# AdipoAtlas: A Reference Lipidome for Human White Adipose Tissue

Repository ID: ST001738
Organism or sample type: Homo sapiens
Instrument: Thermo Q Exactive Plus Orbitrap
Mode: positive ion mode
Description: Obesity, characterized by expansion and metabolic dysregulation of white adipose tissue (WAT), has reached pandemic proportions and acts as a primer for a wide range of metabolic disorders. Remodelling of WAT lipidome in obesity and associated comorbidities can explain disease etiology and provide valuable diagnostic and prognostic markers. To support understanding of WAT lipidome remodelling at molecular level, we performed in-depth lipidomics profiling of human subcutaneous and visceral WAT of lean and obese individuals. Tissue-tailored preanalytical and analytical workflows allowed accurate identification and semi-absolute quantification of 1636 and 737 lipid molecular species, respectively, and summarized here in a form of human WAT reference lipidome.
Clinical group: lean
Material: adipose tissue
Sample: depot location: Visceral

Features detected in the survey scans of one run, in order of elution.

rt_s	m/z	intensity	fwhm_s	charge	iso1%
45	474.431	8.2e5	5	-	-
45	466.411	6.8e5	4	-	-
45	219.149	6.7e5	3	-	-
45	256.850	6.6e5	10	-	-
45	216.113	2.4e6	11	-	-
45	309.227	1.5e6	9	-	-
45	221.074	1.5e6	9	-	-
45	488.358	1.5e6	8	-	-
45	193.097	1.3e6	6	-	-
45	415.303	1.1e6	4	-	-
45	165.112	9.0e5	7	-	-
46	245.100	2.0e6	9	-	-
46	511.404	1.8e6	10	-	-
46	215.126	1.6e6	7	-	-
46	524.452	1.6e6	11	-	-
46	171.149	1.3e6	9	-	-
46	510.437	1.3e6	7	-	-
46	273.167	1.2e6	8	-	-
46	298.186	1.2e6	9	-	-
46	445.636	1.0e6	5	3	72
46	217.162	1.0e6	5	-	-
46	642.443	9.4e5	3	-	-
46	250.178	8.8e5	3	-	-
46	200.165	7.8e5	9	-	-
46	194.154	7.8e5	6	-	-
46	316.285	7.4e5	8	-	-
46	582.458	2.2e6	5	1	39
46	324.290	1.7e6	7	-	-
46	288.253	1.6e6	5	-	-
46	554.463	1.5e6	5	-	-
46	568.479	1.3e6	6	-	-
46	612.505	1.1e6	9	-	-
46	473.345	1.1e6	4	-	-
46	223.154	1.0e6	9	-	-
46	656.531	9.2e5	5	-	-
46	608.473	8.8e5	4	-	-
46	328.285	6.9e5	4	-	-
46	611.420	6.7e5	6	-	-
46	198.149	5.0e5	7	-	-
47	355.213	2.5e6	5	1	25
47	216.196	2.5e6	7	-	-
47	330.300	2.5e6	5	-	-
47	384.772	2.2e6	6	2	52
47	226.165	2.2e6	9	-	-
47	310.274	2.1e6	7	-	-
47	195.088	2.1e6	7	-	-
47	532.385	2.0e6	5	-	-
47	626.484	1.9e6	6	1	39
47	437.374	1.6e6	5	-	-
47	531.351	1.5e6	5	-	-
47	351.243	1.4e6	9	-	-
47	390.221	1.3e6	6	-	-
47	459.329	1.2e6	5	-	-
47	567.366	1.1e6	5	-	-
47	186.113	1.1e6	6	-	-
47	526.863	9.1e5	4	-	-
47	810.682	8.5e5	5	-	-
47	638.448	6.9e5	4	-	-
47	559.401	6.8e5	5	-	-
47	686.468	6.0e5	4	-	-
47	361.183	1.4e6	6	-	-
47	231.120	1.1e6	7	-	-
47	498.364	8.2e5	6	-	-
47	205.039	8.1e5	7	-	-
47	666.492	8.0e5	4	-	-
47	237.170	7.3e5	4	-	-
47	603.535	5.9e5	6	-	-
48	191.023	2.2e6	11	-	-
48	547.281	1.8e6	7	1	35
48	369.352	1.5e6	4	-	-
48	652.500	8.9e5	5	-	-
48	189.052	7.4e5	7	-	-
48	246.206	6.3e5	4	-	-
48	531.387	6.3e5	3	-	-
48	423.326	6.0e5	5	-	-
48	517.371	5.8e5	3	-	-
48	496.349	4.9e5	7	-	-
48	316.238	9.6e5	5	-	-
48	177.981	9.6e5	16	-	-
48	575.377	8.7e5	5	-	-
48	503.356	7.8e5	4	-	-
48	795.523	5.7e5	2	-	-
48	533.388	5.5e5	4	-	-
49	626.499	2.5e6	5	1	41
49	249.065	2.4e6	10	-	-
49	342.212	2.1e6	7	-	-
49	431.379	1.6e6	11	-	-
49	700.572	1.3e6	5	-	-
49	682.474	1.1e6	7	-	-
49	542.390	1.0e6	4	-	-
49	686.541	9.0e5	5	-	-
49	700.557	9.0e5	4	-	-
49	378.315	8.6e5	6	-	-
49	195.118	8.4e5	3	-	-
49	181.072	8.1e5	7	-	-
49	784.666	7.3e5	4	-	-
49	758.599	7.2e5	6	-	-
49	714.573	6.4e5	4	-	-
49	517.390	5.4e5	4	-	-
49	747.450	5.1e5	10	-	-
49	200.128	4.7e5	11	-	-
49	557.446	2.2e6	7	-	-
49	743.498	2.1e6	11	-	-
49	298.274	2.1e6	17	-	-
49	576.411	2.0e6	6	1	36
49	670.510	1.7e6	7	1	48
49	726.500	1.5e6	9	1	46
49	204.113	1.4e6	7	-	-
49	380.209	1.2e6	8	-	-
49	212.165	1.2e6	7	-	-
49	598.489	1.1e6	8	-	-
49	642.515	1.0e6	8	-	-
49	696.526	1.0e6	6	-	-
49	195.127	1.0e6	6	-	-
49	235.118	9.3e5	9	-	-
49	798.557	7.5e5	7	-	-
49	744.583	7.4e5	5	-	-
49	640.536	6.8e5	4	-	-
49	205.122	5.7e5	9	-	-
49	754.531	5.6e5	7	-	-
50	233.079	1.5e6	11	-	-
50	595.429	6.4e5	3	-	-
51	412.218	8.5e5	10	-	-
51	176.118	5.1e5	4	-	-
51	824.576	4.7e5	3	-	-
51	196.170	4.6e5	9	-	-
51	177.112	2.7e6	11	-	-
51	243.183	2.5e6	10	2	24
51	694.404	2.2e6	7	1	41
51	504.441	2.0e6	8	-	-
51	253.165	1.7e6	8	-	-
51	740.552	1.1e6	6	-	-
51	196.154	7.5e5	9	-	-
51	603.427	7.2e5	7	-	-
51	324.253	6.1e5	6	-	-
51	788.609	5.4e5	5	-	-
51	744.500	5.3e5	8	-	-
51	730.567	5.2e5	7	-	-
51	189.123	5.2e5	8	-	-
51	558.385	5.1e5	5	-	-
51	558.449	5.1e5	6	-	-
52	206.139	2.0e6	10	-	-
52	586.416	6.6e5	7	-	-
52	382.206	4.5e5	4	-	-
52	547.382	4.3e5	3	-	-
52	153.127	3.1e5	6	-	-
52	270.191	2.5e6	9	1	17
52	165.114	1.8e6	5	-	-
52	628.499	1.7e6	8	1	51
52	342.254	1.7e6	7	1	22
52	153.114	1.5e6	6	-	-
52	167.129	1.0e6	6	-	-
52	715.539	6.0e5	6	-	-
52	299.277	5.4e5	7	-	-
52	281.248	5.0e5	11	-	-
52	358.207	4.3e5	14	-	-
53	386.238	2.7e6	7	1	22
53	445.392	2.3e6	17	-	-
53	400.254	2.1e6	6	1	23
53	770.526	1.8e6	11	1	37
53	529.414	1.5e6	7	-	-
53	620.437	1.4e6	6	1	40
53	500.270	1.1e6	15	-	-
53	456.244	9.1e5	13	-	-
53	539.403	8.7e5	6	2	51
53	189.102	6.7e5	6	-	-
53	452.322	6.6e5	13	-	-
53	395.220	6.2e5	6	-	-
53	202.000	6.0e5	13	-	-
53	303.232	5.9e5	12	-	-
53	684.562	5.9e5	5	-	-
53	788.526	5.6e5	10	-	-
53	153.091	4.9e5	13	-	-
53	417.307	4.9e5	7	-	-
53	203.139	4.6e5	6	-	-
53	217.155	4.5e5	7	-	-
53	279.144	2.3e6	12	-	-
54	814.552	2.1e6	10	-	-
54	714.536	1.6e6	6	-	-
54	438.306	1.4e6	12	-	-
54	296.170	1.2e6	10	-	-
54	230.212	8.7e5	17	-	-
54	435.347	8.0e5	11	-	-
54	301.126	7.8e5	6	-	-
54	842.583	6.5e5	10	-	-
54	588.459	6.0e5	5	-	-
54	741.555	4.6e5	4	-	-
54	682.547	4.4e5	3	-	-
54	254.090	3.0e5	3	-	-
54	314.217	2.1e6	8	1	17
54	299.258	1.4e6	8	-	-
54	377.178	1.1e6	7	-	-
54	345.152	8.4e5	13	-	-
54	270.218	8.1e5	10	-	-
54	342.080	7.6e5	8	-	-
54	402.277	6.8e5	9	-	-
54	561.416	6.2e5	7	-	-
54	663.429	5.0e5	4	-	-
54	316.321	4.9e5	6	-	-
54	728.588	4.2e5	6	-	-
